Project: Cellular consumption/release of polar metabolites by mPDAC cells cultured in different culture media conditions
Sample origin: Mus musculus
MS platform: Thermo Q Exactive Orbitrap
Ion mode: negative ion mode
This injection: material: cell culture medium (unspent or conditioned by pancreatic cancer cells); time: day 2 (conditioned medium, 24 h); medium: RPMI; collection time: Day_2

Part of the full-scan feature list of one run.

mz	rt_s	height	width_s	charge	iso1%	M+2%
280.052	557	4.3e4	11	-	-	-
586.758	557	4.0e4	8	-	-	-
85.209	557	3.8e4	11	-	-	-
217.020	558	1.8e5	24	-	-	-
295.010	558	1.7e5	26	-	-	-
170.835	558	1.7e5	12	-	-	-
316.118	558	5.9e4	7	-	-	-
94.204	558	4.2e4	14	-	-	-
176.458	558	3.6e4	13	-	-	-
168.753	558	3.2e4	12	-	-	-
257.821	559	1.3e5	11	-	-	-
94.978	559	1.3e5	12	-	-	-
397.096	559	9.4e4	14	-	-	-
237.016	559	6.1e4	17	-	-	-
159.562	559	5.7e4	32	-	-	-
259.818	559	5.6e4	9	-	-	-
128.973	559	4.2e4	19	-	-	-
74.531	559	2.7e4	14	-	-	-
78.920	559	2.4e4	6	-	-	-
215.002	560	1.4e5	20	-	-	-
255.824	560	1.3e5	11	-	-	-
284.064	561	7.4e4	38	-	-	-
301.903	561	3.1e4	26	-	-	-
212.023	562	8.0e4	9	-	-	-
94.990	562	6.4e4	14	-	-	-
144.039	562	6.1e4	6	-	-	-
176.995	562	4.5e4	9	-	-	-
132.901	562	4.0e4	8	-	-	-
213.066	562	3.6e4	22	-	-	-
224.252	562	2.8e4	7	-	-	-
97.989	562	2.7e4	14	-	-	-
85.193	562	2.6e4	19	-	-	-
182.086	564	1.1e5	13	-	-	-
105.039	564	9.5e4	12	-	-	-
176.046	564	7.5e4	14	-	-	-
403.085	564	7.5e4	32	-	-	-
190.040	564	6.0e4	12	-	-	-
159.080	564	5.8e4	13	-	-	-
155.061	564	3.3e4	11	-	-	-
98.808	564	2.8e4	13	-	-	-
74.229	564	2.5e4	9	-	-	-
205.037	565	6.1e4	35	-	-	-
77.015	565	5.3e4	12	-	-	-
74.204	565	3.5e4	7	-	-	-
182.066	565	3.4e4	9	-	-	-
188.435	565	3.4e4	8	-	-	-
98.770	565	3.0e4	9	-	-	-
141.006	565	2.7e4	18	-	-	-
411.491	565	2.5e4	5	-	-	-
320.560	565	2.3e4	7	-	-	-
302.130	566	3.7e4	9	-	-	-
423.943	566	3.4e4	11	-	-	-
214.076	567	5.2e4	14	-	-	-
83.014	567	5.1e4	13	-	-	-
211.074	567	4.0e4	24	-	-	-
132.924	568	8.2e4	27	-	-	-
134.037	568	7.3e4	14	-	-	-
81.046	568	2.3e4	7	-	-	-
80.917	568	2.2e4	9	-	-	-
340.149	570	1.5e5	15	-	-	-
227.529	570	2.4e4	13	-	-	-
216.298	570	2.3e4	14	-	-	-
129.020	571	1.3e5	32	-	-	-
215.068	571	8.4e4	28	-	-	-
326.125	571	7.3e4	12	-	-	-
335.016	571	5.0e4	5	-	-	-
174.018	571	4.5e4	12	-	-	-
98.970	571	3.8e4	11	-	-	-
203.019	571	3.8e4	14	-	-	-
105.986	571	2.6e4	18	-	-	-
115.934	571	2.1e4	7	-	-	-
125.002	572	7.0e4	9	-	-	-
335.132	572	6.5e4	14	-	-	-
215.080	572	4.8e4	24	-	-	-
278.984	572	4.0e4	27	-	-	-
294.404	572	3.3e4	11	-	-	-
111.021	572	3.1e4	19	-	-	-
271.322	572	3.0e4	13	-	-	-
115.947	572	2.8e4	17	-	-	-
121.884	572	2.4e4	15	-	-	-
268.097	573	1.2e5	11	-	-	-
195.053	573	1.0e5	11	-	-	-
83.014	573	8.2e4	7	-	-	-
195.081	573	5.7e4	12	-	-	-
214.988	573	4.0e4	6	-	-	-
125.901	573	3.8e4	40	-	-	-
92.470	573	3.8e4	31	-	-	-
159.068	573	3.4e4	18	-	-	-
74.209	573	3.3e4	46	-	-	-
115.966	573	3.1e4	13	-	-	-
224.268	573	3.0e4	5	-	-	-
138.018	573	3.0e4	12	-	-	-
124.002	573	2.9e4	8	-	-	-
167.011	573	2.7e4	15	-	-	-
74.230	573	2.3e4	13	-	-	-
98.781	573	2.1e4	6	-	-	-
212.056	574	5.3e4	15	-	-	-
132.039	574	5.3e4	26	-	-	-
94.972	574	5.1e4	11	-	-	-
112.041	574	4.2e4	13	-	-	-
586.762	574	4.1e4	21	-	-	-
94.972	574	4.0e4	27	-	-	-
98.791	574	2.6e4	27	-	-	-
112.986	574	2.5e4	11	-	-	-
137.945	574	2.4e4	14	-	-	-
74.218	574	2.0e4	13	-	-	-
141.992	575	9.5e4	17	-	-	-
165.042	575	7.3e4	13	-	-	-
462.100	575	6.3e4	20	-	-	-
142.997	575	5.7e4	26	-	-	-
215.058	575	4.9e4	12	-	-	-
137.988	575	2.9e4	15	-	-	-
115.029	575	2.6e4	9	-	-	-
121.040	575	2.4e4	18	-	-	-
179.036	575	2.4e4	8	-	-	-
107.036	575	2.1e4	8	-	-	-
201.040	577	1.6e5	24	-	-	-
316.137	577	6.4e4	11	-	-	-
332.099	577	4.8e4	9	-	-	-
438.988	577	3.5e4	20	-	-	-
263.040	577	3.1e4	15	-	-	-
145.032	577	2.7e4	18	-	-	-
149.056	578	1.3e5	27	-	-	-
153.018	578	1.1e5	25	-	-	-
276.105	578	7.1e4	17	-	-	-
215.116	578	4.8e4	11	-	-	-
277.035	578	4.7e4	15	-	-	-
257.035	578	4.1e4	13	-	-	-
753.671	578	3.9e4	12	-	-	-
290.140	578	3.4e4	14	-	-	-
217.062	578	3.2e4	13	-	-	-
98.799	578	2.9e4	6	-	-	-
85.181	578	2.5e4	17	-	-	-
141.018	579	2.4e5	25	-	-	-
170.059	579	2.2e5	13	-	-	-
245.030	579	5.8e4	18	-	-	-
541.074	579	4.6e4	25	-	-	-
156.983	579	2.7e4	15	-	-	-
90.031	579	2.4e4	21	-	-	-
463.097	580	2.2e5	20	1	29	-
417.191	580	5.6e4	22	-	-	-
299.100	580	4.0e4	35	-	-	-
340.924	580	3.9e4	11	-	-	-
138.007	580	3.9e4	8	-	-	-
135.046	580	3.3e4	80	-	-	-
167.000	580	3.1e4	7	-	-	-
206.186	580	2.9e4	8	-	-	-
469.117	580	2.8e4	17	-	-	-
341.111	580	2.6e4	6	-	-	-
263.054	580	2.4e4	9	-	-	-
102.876	580	2.3e4	34	-	-	-
168.753	580	2.2e4	11	-	-	-
98.940	580	2.1e4	13	-	-	-
123.049	581	2.1e5	22	-	-	-
381.105	581	1.6e5	15	-	-	-
264.075	581	1.4e5	29	-	-	-
194.047	581	1.0e5	13	-	-	-
239.025	581	8.2e4	17	-	-	-
360.014	581	8.2e4	21	-	-	-
83.014	581	7.3e4	5	-	-	-
115.041	581	7.2e4	24	-	-	-
225.063	581	7.0e4	20	-	-	-
115.005	581	6.6e4	6	-	-	-
97.030	581	4.3e4	19	-	-	-
166.995	581	4.0e4	28	-	-	-
214.990	581	3.9e4	9	-	-	-
384.521	581	3.2e4	28	-	-	-
215.003	581	3.0e4	12	-	-	-
285.029	581	2.8e4	14	-	-	-
85.162	581	2.3e4	8	-	-	-
95.015	582	1.9e5	22	-	-	-
125.025	582	1.4e5	20	-	-	-
553.192	582	1.1e5	18	-	-	-
123.903	582	1.0e5	80	-	-	-
282.068	582	9.0e4	18	-	-	-
445.086	582	7.7e4	17	-	-	-
136.053	582	7.3e4	31	-	-	-
87.046	582	5.5e4	19	-	-	-
385.119	582	5.4e4	12	-	-	-
552.195	582	4.9e4	8	-	-	-
294.402	582	4.5e4	42	-	-	-
321.083	582	4.2e4	13	-	-	-
275.120	582	4.0e4	8	-	-	-
261.061	582	3.9e4	8	-	-	-
469.734	582	3.2e4	25	-	-	-
124.003	582	3.1e4	34	-	-	-
876.379	582	3.0e4	11	-	-	-
224.255	582	3.0e4	6	-	-	-
110.026	582	2.6e4	11	-	-	-
387.125	582	2.6e4	9	-	-	-
115.936	582	2.1e4	15	-	-	-
72.391	582	2.0e4	30	-	-	-
105.039	584	2.2e5	22	-	-	-
222.064	584	2.2e5	18	-	-	-
546.176	584	1.8e5	15	-	-	-
74.024	584	1.4e5	18	-	-	-
204.058	584	1.3e5	35	-	-	-
372.133	584	9.6e4	20	-	-	-
638.018	584	7.1e4	12	-	-	-
73.030	584	6.8e4	21	-	-	-
248.074	584	6.0e4	25	-	-	-
184.075	584	4.9e4	25	-	-	-
555.159	584	4.9e4	17	-	-	-
159.447	584	3.9e4	6	-	-	-
187.044	584	3.9e4	17	-	-	-
221.007	584	3.3e4	25	-	-	-
471.083	584	3.0e4	14	-	-	-
903.486	584	2.6e4	11	-	-	-
99.419	584	2.4e4	12	-	-	-
73.602	584	2.2e4	8	-	-	-
80.141	584	2.2e4	16	-	-	-
94.328	584	2.0e4	12	-	-	-
123.869	584	1.9e4	19	-	-	-
227.067	585	7.2e4	11	-	-	-
83.015	585	6.6e4	8	-	-	-
159.506	585	6.1e4	7	-	-	-
249.049	585	4.7e4	8	-	-	-
535.160	585	4.5e4	8	-	-	-
98.803	585	3.2e4	30	-	-	-
99.009	585	3.1e4	32	-	-	-
192.245	585	3.1e4	20	-	-	-
97.521	585	2.5e4	39	-	-	-
541.270	585	2.5e4	8	-	-	-
347.110	586	1.2e5	8	-	-	-
356.092	586	1.2e5	13	-	-	-
335.097	586	6.8e4	6	-	-	-
336.165	586	6.3e4	14	-	-	-
72.018	586	5.2e4	27	-	-	-
329.141	586	5.0e4	11	-	-	-
334.993	586	4.9e4	9	-	-	-
203.022	586	4.3e4	9	-	-	-
99.046	586	3.9e4	31	-	-	-
312.354	586	3.0e4	24	-	-	-
133.056	586	3.0e4	20	-	-	-
157.125	586	2.8e4	27	-	-	-
687.959	586	2.8e4	13	-	-	-
138.011	586	2.6e4	19	-	-	-
179.925	586	2.6e4	13	-	-	-
88.799	586	2.4e4	13	-	-	-
96.133	586	2.3e4	13	-	-	-
82.637	586	2.0e4	25	-	-	-
75.009	587	9.7e4	21	-	-	-
287.088	587	3.4e4	6	-	-	-
149.317	587	3.1e4	27	-	-	-
74.204	587	3.1e4	21	-	-	-
506.353	587	2.8e4	13	-	-	-
115.953	587	2.7e4	28	-	-	-
205.875	587	2.4e4	13	-	-	-
206.178	587	2.3e4	8	-	-	-
138.971	588	9.1e4	108	-	-	-
159.500	588	8.0e4	9	-	-	-
403.106	588	6.1e4	7	-	-	-
481.167	588	5.8e4	6	-	-	-
172.062	588	5.2e4	14	-	-	-
423.941	588	3.8e4	19	-	-	-
159.444	588	3.8e4	28	-	-	-
85.187	588	3.2e4	9	-	-	-
115.958	588	2.9e4	28	-	-	-
85.182	588	2.8e4	7	-	-	-
98.800	588	2.8e4	9	-	-	-
340.115	588	2.4e4	9	-	-	-
89.206	588	2.3e4	25	-	-	-
81.197	588	2.3e4	12	-	-	-
320.557	588	2.2e4	11	-	-	-
167.045	590	2.2e5	15	-	-	-
318.133	590	1.1e5	11	-	-	-
94.990	590	5.2e4	24	-	-	-
865.182	590	5.1e4	13	-	-	-
553.810	590	4.9e4	8	-	-	-
682.176	590	3.9e4	9	-	-	-
142.052	590	3.6e4	21	-	-	-
216.296	590	3.4e4	19	-	-	-
662.409	590	3.0e4	7	-	-	-
157.052	590	3.0e4	37	-	-	-
116.072	590	2.9e4	12	-	-	-
162.540	590	2.9e4	28	-	-	-
271.320	590	2.5e4	17	-	-	-
77.970	590	2.3e4	30	-	-	-
227.528	590	2.0e4	8	-	-	-
85.188	590	1.9e4	12	-	-	-
127.987	590	1.9e4	7	-	-	-
291.133	591	2.1e5	11	-	-	-
146.060	591	2.0e5	13	-	-	-
229.046	591	7.5e4	13	-	-	-
424.009	591	6.8e4	8	-	-	-
463.116	591	6.4e4	9	-	-	-
175.026	591	5.0e4	12	-	-	-
159.563	591	4.6e4	38	-	-	-
152.084	591	4.2e4	12	-	-	-
555.108	591	3.2e4	13	-	-	-
123.990	591	2.8e4	18	-	-	-
264.921	591	2.5e4	30	-	-	-
115.955	591	1.9e4	17	-	-	-
149.076	592	2.2e5	14	-	-	-
132.069	592	1.6e5	14	-	-	-
79.958	592	1.3e5	6	-	-	-
296.150	592	1.1e5	8	-	-	-
159.505	592	7.0e4	8	-	-	-
385.055	592	6.4e4	9	-	-	-
121.030	592	5.0e4	14	-	-	-
289.066	592	4.8e4	11	-	-	-
181.040	592	4.7e4	11	-	-	-
275.078	592	2.5e4	8	-	-	-
237.872	592	2.4e4	22	-	-	-
88.786	592	2.0e4	11	-	-	-
71.795	592	2.0e4	6	-	-	-
109.795	592	1.9e4	20	-	-	-
683.181	593	1.6e5	12	-	-	-
178.074	593	1.4e5	27	-	-	-
151.077	593	6.0e4	9	-	-	-
300.081	593	6.0e4	11	-	-	-
127.025	593	5.4e4	8	-	-	-
145.047	593	5.2e4	13	-	-	-
119.018	593	4.8e4	11	-	-	-
109.041	593	4.1e4	18	-	-	-
167.255	593	3.9e4	7	-	-	-
306.073	593	3.6e4	13	-	-	-
128.005	593	3.2e4	13	-	-	-
284.270	593	3.0e4	21	-	-	-
128.692	593	2.7e4	14	-	-	-
205.996	593	2.5e4	9	-	-	-
86.409	593	2.3e4	12	-	-	-
126.009	594	1.8e5	8	-	-	-
127.062	594	1.2e5	19	-	-	-
313.097	594	1.0e5	20	-	-	-
445.066	594	8.5e4	9	-	-	-
638.005	594	6.0e4	12	-	-	-
201.073	594	5.3e4	12	-	-	-
753.661	594	3.6e4	18	-	-	-
106.492	594	3.3e4	11	-	-	-
85.241	594	3.1e4	11	-	-	-
411.051	594	3.1e4	15	-	-	-
212.052	594	2.8e4	6	-	-	-
85.189	594	2.2e4	13	-	-	-
317.047	594	2.2e4	20	-	-	-
115.912	594	2.1e4	11	-	-	-
105.986	594	2.1e4	7	-	-	-
278.099	595	1.1e5	12	-	-	-
127.016	595	1.1e5	18	-	-	-
127.006	595	8.2e4	13	-	-	-
405.033	595	5.4e4	12	-	-	-
279.009	595	4.3e4	14	-	-	-
126.996	595	4.3e4	12	-	-	-
340.998	595	2.8e4	11	-	-	-
74.218	595	1.9e4	11	-	-	-
128.011	597	2.3e5	17	-	-	-
293.101	597	1.4e5	14	1	17	-
427.015	597	1.1e5	12	-	-	-
277.118	597	7.5e4	11	-	-	-
131.042	597	7.5e4	5	-	-	-
257.027	597	5.8e4	12	-	-	-
489.029	597	2.8e4	9	-	-	-
138.014	597	2.6e4	14	-	-	-
96.967	597	2.5e4	8	-	-	-
141.020	597	2.5e4	28	-	-	-
267.114	597	2.4e4	8	-	-	-
78.967	597	1.9e4	23	-	-	-
126.015	598	6.0e4	14	-	-	-
667.931	598	4.6e4	17	-	-	-
421.121	598	3.8e4	12	-	-	-
263.102	598	3.7e4	9	-	-	-
662.387	598	3.7e4	24	-	-	-
340.896	598	3.3e4	12	-	-	-
661.072	598	3.1e4	6	-	-	-
154.088	598	3.1e4	11	-	-	-
98.792	598	2.9e4	15	-	-	-
74.199	598	2.5e4	9	-	-	-
138.020	598	2.5e4	12	-	-	-
116.036	598	2.3e4	33	-	-	-
137.950	598	2.2e4	20	-	-	-
98.765	598	2.1e4	11	-	-	-
533.052	599	8.6e4	11	-	-	-
394.110	599	7.3e4	12	-	-	-
511.070	599	6.9e4	9	-	-	-
176.058	599	4.1e4	15	-	-	-
324.154	599	2.9e4	19	-	-	-
276.010	599	2.8e4	9	-	-	-
91.031	599	2.3e4	12	-	-	-
127.008	600	1.9e5	13	-	-	-
126.009	600	1.9e5	9	-	-	-
555.035	600	5.8e4	11	-	-	-
317.132	600	5.3e4	9	-	-	-
177.042	600	4.2e4	32	-	-	-
210.995	600	4.2e4	20	-	-	-
117.050	600	3.7e4	13	-	-	-
180.118	600	3.6e4	11	-	-	-
577.016	600	3.5e4	11	-	-	-
143.109	600	2.6e4	26	-	-	-
90.019	600	2.4e4	19	-	-	-
95.985	600	2.1e4	9	-	-	-
256.742	600	2.0e4	18	-	-	-
586.758	600	2.0e4	13	-	-	-
114.020	601	2.1e5	13	-	-	-
259.067	601	1.3e5	11	-	-	-
167.005	601	9.7e4	18	-	-	-
127.018	601	8.7e4	13	-	-	-
132.044	601	7.4e4	12	-	-	-
315.125	601	6.2e4	17	-	-	-
95.026	601	4.2e4	18	-	-	-
98.025	601	3.8e4	80	-	-	-
